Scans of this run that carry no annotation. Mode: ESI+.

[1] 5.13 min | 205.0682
m/z 99.0051, 999 / 205.0691, 817 / 175.0193, 301 / 157.0495, 156 / 145.0616, 54 / 100.0050, 48 / 107.0839, 47 / 136.0869, 37 / 81.0700, 35 / 181.9435, 32.

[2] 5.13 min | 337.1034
m/z 337.1006, 999 / 335.2130, 267 / 173.1258, 126 / 315.0272, 119 / 201.0532, 93 / 273.1438, 86 / 193.1177, 80 / 122.0663, 76 / 243.0650, 76 / 331.2126, 65 / 301.0886, 60 / 278.1495, 50 / 223.1748, 49 / 335.1470, 46 / 290.8709, 43 / 319.2434, 43 / 330.1946, 42 / 295.1828, 32.

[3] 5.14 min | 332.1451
m/z 149.0619, 999 / 277.2174, 186 / 139.0800, 130 / 161.1379, 121 / 237.2189, 121 / 330.2378, 102 / 261.1544, 100 / 119.0857, 96 / 105.0314, 91 / 97.0618, 87 / 155.9809, 87 / 97.0990, 79 / 150.0591, 77 / 179.1053, 75 / 296.1971, 75 / 226.0137, 72 / 288.1574, 72 / 281.0138, 68.

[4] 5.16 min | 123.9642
m/z 123.9628, 999 / 81.9533, 135 / 113.9658, 123 / 105.9417, 105.

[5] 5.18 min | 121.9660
m/z 121.9663, 999 / 90.5273, 118.

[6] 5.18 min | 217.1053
m/z 217.1076, 999 / 101.0612, 252 / 155.1503, 246 / 162.1407, 218 / 183.1738, 190 / 148.1203, 180 / 160.0484, 156 / 164.1525, 131 / 183.0979, 90.

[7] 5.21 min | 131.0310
m/z 131.0314, 999 / 113.9614, 219 / 118.9660, 186 / 86.0922, 45.

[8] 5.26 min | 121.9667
m/z 121.9674, 999 / 84.9623, 147.

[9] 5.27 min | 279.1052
m/z 173.0420, 999 / 261.2464, 276 / 279.1067, 266 / 99.0041, 101 / 81.0309, 80 / 225.1145, 78 / 231.1109, 78 / 259.2031, 78 / 277.2108, 78 / 97.0646, 72 / 230.1561, 64 / 145.1009, 63 / 177.1268, 63 / 189.0476, 62 / 255.9020, 62 / 262.1909, 59 / 95.0825, 58 / 149.0184, 56.

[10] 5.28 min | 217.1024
m/z 217.1051, 999 / 211.0739, 191 / 161.0921, 173 / 214.8886, 104 / 174.9536, 93.

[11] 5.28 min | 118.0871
m/z 118.0864, 999 / 102.0538, 213.

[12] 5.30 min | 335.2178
m/z 335.2228, 999 / 333.2055, 183 / 167.1291, 155 / 84.9606, 118 / 319.2722, 116 / 331.2270, 116 / 299.0804, 115 / 260.1712, 100 / 271.2430, 100 / 293.0850, 99 / 285.0907, 97 / 139.0838, 93 / 131.0358, 92 / 109.0316, 88 / 333.1541, 88 / 263.0826, 81 / 317.2720, 81 / 323.0668, 81.

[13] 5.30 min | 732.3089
m/z 177.0553, 999 / 327.1596, 171 / 137.0598, 115 / 178.0589, 83 / 328.1596, 62 / 521.2123, 59 / 247.0583, 46 / 195.0620, 32.

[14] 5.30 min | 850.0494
m/z 808.0002, 999 / 850.0527, 225 / 563.9577, 158 / 808.9943, 125 / 675.9745, 96 / 811.0353, 96 / 167.1149, 95 / 237.9522, 90 / 300.9411, 79 / 248.9176, 78 / 387.1118, 70 / 465.2299, 70 / 376.2606, 69 / 415.1982, 69 / 139.0780, 68 / 267.1544, 68 / 379.1744, 67 / 348.9762, 66.

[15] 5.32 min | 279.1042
m/z 173.0443, 999 / 279.1023, 431 / 150.0222, 151 / 277.1851, 148 / 261.2455, 144 / 99.0074, 139 / 149.0220, 139 / 125.0981, 112 / 215.0666, 110 / 263.2416, 101 / 139.0726, 98 / 219.0045, 94 / 273.1425, 94 / 206.9771, 93 / 158.0543, 91 / 237.1847, 88 / 123.1134, 86 / 191.0552, 84.

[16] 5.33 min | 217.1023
m/z 217.1043, 999 / 199.1703, 134 / 181.0809, 106 / 87.0208, 104 / 141.9937, 104 / 177.0256, 99 / 146.9584, 90 / 97.9913, 78.

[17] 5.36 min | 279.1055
m/z 173.0424, 999 / 279.1069, 276 / 81.0315, 101 / 99.0047, 92 / 262.2209, 84 / 119.0921, 82 / 263.1460, 79 / 203.0863, 76 / 189.1209, 73 / 250.9147, 68 / 169.1200, 64 / 174.0392, 56 / 149.0196, 54 / 204.0258, 53 / 205.0801, 53 / 133.0959, 49 / 249.0272, 47 / 277.2539, 45.

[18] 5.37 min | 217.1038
m/z 217.1038, 999 / 183.1059, 260 / 135.1189, 241 / 193.9665, 143 / 139.0731, 137 / 198.7831, 118 / 181.1613, 87 / 135.1805, 67 / 215.0698, 34.

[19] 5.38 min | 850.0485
m/z 807.9952, 999 / 850.0450, 512 / 543.9671, 165 / 675.9783, 102 / 153.0795, 94 / 481.3109, 94 / 655.9725, 92 / 185.1315, 91 / 229.9256, 91 / 459.2731, 88 / 472.9502, 80 / 563.9703, 80 / 249.1464, 78 / 317.9356, 77 / 184.0785, 76 / 311.1247, 76 / 250.1128, 75 / 307.9958, 73.

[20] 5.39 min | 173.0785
m/z 173.0772, 999 / 131.9326, 106 / 90.9081, 105 / 131.0369, 90 / 139.0728, 65 / 133.0137, 63 / 149.9368, 42.

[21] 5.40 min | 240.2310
m/z 131.0296, 999 / 137.9272, 595 / 142.9753, 584 / 163.1133, 584 / 226.0492, 561 / 157.0531, 471 / 223.1119, 157.

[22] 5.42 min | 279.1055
m/z 173.0410, 999 / 99.0071, 431 / 279.1086, 254 / 133.0695, 114 / 256.0636, 111 / 157.0328, 107 / 85.0662, 101 / 277.1557, 99 / 173.1339, 88 / 149.0212, 87 / 97.1005, 77 / 189.1630, 74 / 221.1249, 73 / 81.0327, 71 / 217.1993, 65 / 134.9883, 63 / 262.2372, 46 / 261.2528, 37.

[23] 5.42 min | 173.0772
m/z 153.9635, 999 / 132.0350, 911 / 97.9917, 582.

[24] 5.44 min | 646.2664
m/z 149.0600, 999 / 315.1213, 717 / 337.1041, 234 / 316.1257, 201 / 332.1478, 180 / 333.1506, 47 / 150.0630, 38 / 317.1284, 32.

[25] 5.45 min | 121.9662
m/z 121.9664, 999 / 105.0726, 139.

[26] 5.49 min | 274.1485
m/z 91.0384, 999 / 265.1446, 143 / 103.0711, 140 / 237.2117, 133 / 187.1088, 128 / 189.1641, 128 / 222.8989, 107 / 238.2117, 97 / 166.1037, 81 / 152.0573, 74 / 258.1936, 69.

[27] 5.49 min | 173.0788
m/z 173.0781, 999 / 167.9548, 369 / 131.0324, 276 / 113.9903, 229 / 133.0204, 221 / 157.0649, 199 / 139.1114, 197 / 131.0583, 117.

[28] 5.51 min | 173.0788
m/z 173.0784, 999 / 159.0674, 131 / 149.0185, 127 / 149.9425, 60 / 100.8647, 36.

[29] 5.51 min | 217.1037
m/z 217.1055, 999 / 172.0955, 139 / 190.1047, 110 / 199.1694, 108 / 175.9768, 101 / 175.9457, 74 / 93.0689, 54.

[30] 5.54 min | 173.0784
m/z 173.0782, 999 / 99.0055, 167 / 153.0048, 131 / 157.1228, 131 / 131.9278, 119 / 157.0834, 80.

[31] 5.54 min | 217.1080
m/z 217.1054, 999 / 199.0967, 279 / 181.1340, 256 / 199.1615, 249 / 155.9985, 234 / 91.0545, 207 / 146.9964, 151 / 200.2215, 121.

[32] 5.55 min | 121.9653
m/z 121.9661, 999 / 122.0639, 196 / 122.0143, 59 / 122.1558, 22.

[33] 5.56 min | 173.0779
m/z 173.0782, 999 / 155.1109, 227 / 99.0084, 147 / 125.0936, 133.

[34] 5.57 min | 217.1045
m/z 217.1041, 999 / 108.0917, 277 / 158.0798, 230 / 157.0477, 172 / 176.9432, 163 / 125.0991, 132.

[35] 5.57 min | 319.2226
m/z 319.2213, 999 / 135.0766, 141 / 225.1192, 131 / 317.2965, 118 / 300.1343, 113 / 175.0388, 111 / 107.0699, 109 / 239.1527, 105 / 231.0142, 104 / 247.1775, 104 / 237.1095, 98 / 265.1437, 98 / 213.9817, 92 / 259.1338, 91 / 241.1363, 89 / 267.0750, 78 / 301.2083, 74 / 222.2259, 67.

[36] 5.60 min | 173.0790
m/z 173.0764, 999 / 111.1189, 198 / 131.0353, 160 / 125.9634, 148 / 139.9869, 108 / 151.9348, 108.

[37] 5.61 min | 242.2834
m/z 242.2861, 999 / 223.2020, 124 / 183.1386, 111 / 160.8263, 97 / 223.1690, 95 / 197.9911, 91 / 209.1858, 57.

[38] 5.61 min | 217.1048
m/z 217.1057, 999 / 183.1064, 245 / 175.0447, 210 / 177.0884, 182 / 201.0159, 182 / 127.0329, 166 / 199.1018, 147 / 175.9827, 139.

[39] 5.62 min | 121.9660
m/z 121.9664, 999 / 113.9719, 108 / 103.9605, 49.

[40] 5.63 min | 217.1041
m/z 217.1028, 999 / 170.9787, 313 / 201.0728, 313 / 199.0602, 296 / 167.1021, 279 / 157.9670, 154.

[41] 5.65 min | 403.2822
m/z 403.2838, 999 / 401.2686, 179 / 329.2204, 151 / 357.8623, 144 / 151.0787, 115 / 359.2608, 112 / 339.2180, 110 / 380.1173, 106 / 360.1361, 101 / 382.1985, 101 / 250.1192, 93 / 265.1381, 93 / 75.0409, 91 / 304.1938, 91 / 111.0829, 86 / 361.1313, 76 / 361.2267, 72 / 385.2745, 72.

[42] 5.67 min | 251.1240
m/z 251.1249, 999 / 173.0705, 209 / 247.0725, 190 / 216.1920, 162 / 245.1047, 151 / 193.1180, 140 / 90.9442, 117 / 167.1086, 95 / 166.1177, 50.

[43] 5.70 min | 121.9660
m/z 121.9656, 999 / 122.0990, 175 / 122.0577, 133.

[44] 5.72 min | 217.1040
m/z 217.1047, 999 / 109.1048, 136 / 209.9030, 126 / 199.1007, 89 / 206.0349, 77.

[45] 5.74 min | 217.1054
m/z 217.1078, 999 / 183.1053, 219.

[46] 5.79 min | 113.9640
m/z 113.9637, 999 / 114.0933, 622 / 114.0410, 305 / 114.0559, 216.

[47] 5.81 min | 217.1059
m/z 217.1067, 999 / 95.0879, 327 / 183.1087, 324 / 189.0870, 238 / 158.9263, 227 / 176.9404, 200 / 198.1545, 145 / 133.9713, 72.

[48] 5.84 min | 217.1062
m/z 217.1072, 999 / 181.0990, 215 / 113.9667, 186 / 154.9749, 146 / 125.0954, 119 / 165.0912, 119.

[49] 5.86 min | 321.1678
m/z 321.1656, 999 / 150.1040, 291 / 109.1004, 227 / 304.2970, 206 / 120.0502, 188 / 123.1213, 185 / 148.0612, 176 / 256.1376, 151 / 305.2719, 151 / 185.0752, 148 / 297.1767, 148 / 247.2125, 145 / 279.1712, 100 / 267.1297, 61 / 155.0995, 54 / 261.1118, 48 / 319.2177, 39.

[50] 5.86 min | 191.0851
m/z 191.0821, 999 / 167.9605, 413 / 149.9478, 285 / 169.9551, 199 / 173.1230, 150.

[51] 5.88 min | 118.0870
m/z 118.0847, 999 / 89.9323, 167.

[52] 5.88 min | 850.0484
m/z 808.0030, 999 / 850.0428, 837 / 543.9724, 264 / 319.9293, 183 / 809.0081, 166 / 247.0125, 136 / 256.9061, 112 / 675.9861, 111 / 371.2017, 105 / 227.1255, 100 / 795.4303, 95 / 333.1991, 92 / 193.0777, 90 / 357.2254, 90 / 250.9225, 88 / 285.0153, 88 / 356.2125, 88 / 439.0717, 88.

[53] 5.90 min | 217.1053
m/z 217.1032, 999 / 162.0094, 166 / 198.0551, 161 / 177.0069, 147 / 190.1174, 133 / 206.0095, 123 / 176.0548, 119 / 211.2070, 90 / 141.0529, 64.

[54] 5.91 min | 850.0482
m/z 808.0010, 999 / 850.0497, 271 / 563.9830, 137 / 675.9874, 129 / 493.3130, 118 / 809.0038, 110 / 434.1806, 85 / 655.9756, 85 / 845.4999, 77 / 211.1137, 76 / 339.9265, 76 / 560.6750, 76 / 694.9971, 76 / 184.0698, 75 / 411.9462, 71 / 472.9606, 71 / 225.9301, 69 / 263.9373, 69.

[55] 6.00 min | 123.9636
m/z 123.9635, 999 / 107.0708, 551 / 113.9621, 373 / 116.8915, 103.

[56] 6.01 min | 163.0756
m/z 163.0769, 999 / 160.9560, 292.

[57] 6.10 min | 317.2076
m/z 317.2076, 999 / 202.1530, 250 / 125.1337, 235 / 171.0995, 223 / 283.0524, 207 / 200.0288, 198 / 209.0548, 167 / 149.0580, 164 / 268.0522, 158 / 249.0976, 152 / 263.2431, 152 / 87.0469, 148 / 275.1938, 148 / 151.1517, 142 / 150.0649, 136 / 210.0893, 136 / 263.2237, 127 / 221.2302, 111.

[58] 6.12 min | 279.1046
m/z 173.0417, 999 / 279.1060, 259 / 99.0077, 247 / 235.1641, 145 / 189.9837, 143 / 121.0304, 141 / 95.0825, 135 / 261.1595, 130 / 264.1539, 130 / 109.1000, 110 / 207.0516, 108 / 121.1040, 106 / 263.1378, 104 / 97.0681, 98 / 149.1261, 98 / 221.0789, 98 / 221.2335, 94 / 174.0275, 90.

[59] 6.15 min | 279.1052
m/z 173.0437, 999 / 279.1079, 434 / 174.0463, 162 / 243.1142, 136 / 261.2346, 120 / 144.0711, 104 / 119.0872, 98 / 133.1039, 98 / 231.0507, 91 / 189.1681, 83 / 155.1777, 79 / 185.0729, 79 / 231.1694, 79 / 218.2003, 70 / 243.2082, 62 / 206.0910, 59 / 166.0864, 58.

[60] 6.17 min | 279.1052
m/z 173.0429, 999 / 81.0313, 199 / 261.2338, 187 / 277.2141, 160 / 179.1410, 141 / 87.0416, 137 / 244.9362, 132 / 183.1344, 117 / 149.0604, 115 / 277.1205, 106 / 109.1022, 105 / 187.1513, 94 / 99.0069, 91 / 262.1789, 91 / 202.1413, 88 / 157.0494, 86 / 249.0555, 86 / 149.0213, 84.

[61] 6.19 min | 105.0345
m/z 105.0326, 999 / 95.0465, 132 / 84.9261, 122.

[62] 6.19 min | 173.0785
m/z 173.0790, 999 / 167.9491, 243 / 99.0057, 170 / 155.9810, 111.

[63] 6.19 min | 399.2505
m/z 399.2542, 999 / 299.1617, 662 / 199.0730, 343 / 300.1614, 312 / 109.0695, 261 / 292.1430, 261 / 342.1602, 249 / 241.2060, 230 / 365.2825, 217 / 201.0638, 211 / 229.2000, 211 / 379.3381, 192 / 163.0833, 189 / 175.1456, 186 / 296.2997, 170 / 345.2786, 170 / 363.2970, 164 / 207.0947, 161.

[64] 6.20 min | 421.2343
m/z 321.1399, 999 / 338.1695, 901 / 361.9039, 840 / 339.1842, 828 / 386.2694, 767 / 289.1747, 707 / 374.2101, 694 / 167.1053, 682 / 228.1078, 682 / 419.2830, 670 / 242.1847, 658 / 285.1523, 646 / 305.2103, 646 / 406.7651, 646 / 405.3174, 633 / 225.0463, 609 / 367.1575, 573 / 207.1384, 548.

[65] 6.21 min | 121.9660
m/z 121.9662, 999 / 122.0959, 103 / 122.0567, 54.

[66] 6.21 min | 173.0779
m/z 173.0785, 999 / 167.9505, 151 / 149.9369, 143 / 98.9756, 131 / 113.9981, 126 / 150.0131, 84 / 131.9320, 32.

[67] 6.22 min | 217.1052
m/z 217.1066, 999 / 155.1015, 155 / 145.9873, 137 / 183.1055, 119 / 203.1683, 106 / 105.0324, 102 / 179.1423, 71.

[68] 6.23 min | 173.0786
m/z 173.0813, 999 / 131.9294, 205 / 149.9396, 183 / 152.9845, 168 / 132.1010, 148 / 131.0372, 118 / 154.9655, 118 / 157.1255, 84 / 153.1901, 37.

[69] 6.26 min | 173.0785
m/z 173.0784, 999 / 131.0912, 110 / 109.1035, 90 / 113.9863, 86 / 149.9379, 80 / 167.9783, 71 / 166.9852, 66 / 167.9451, 42.

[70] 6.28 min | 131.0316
m/z 121.9661, 999 / 131.0308, 517 / 103.9479, 95.

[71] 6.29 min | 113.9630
m/z 113.9623, 999 / 108.9558, 903.

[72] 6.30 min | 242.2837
m/z 242.2861, 999 / 201.1854, 115 / 81.0686, 88 / 183.1749, 78 / 161.1282, 77 / 119.0829, 72 / 202.1927, 72 / 201.9609, 60 / 217.9557, 50 / 187.0935, 40 / 223.2035, 39.

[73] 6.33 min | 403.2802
m/z 403.2808, 999 / 215.0235, 109 / 331.1689, 94 / 195.1323, 92 / 273.0930, 73 / 130.9750, 71 / 302.2036, 71 / 187.1457, 67 / 281.0478, 66 / 275.2006, 61 / 317.1780, 61 / 338.0613, 61 / 393.3293, 59 / 207.1418, 58 / 177.1642, 54 / 372.0029, 54 / 297.0738, 53 / 219.1927, 51.

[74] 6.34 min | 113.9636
m/z 113.9636, 999 / 90.9522, 856.

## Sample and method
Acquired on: maXis
Sample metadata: run type: blank
Data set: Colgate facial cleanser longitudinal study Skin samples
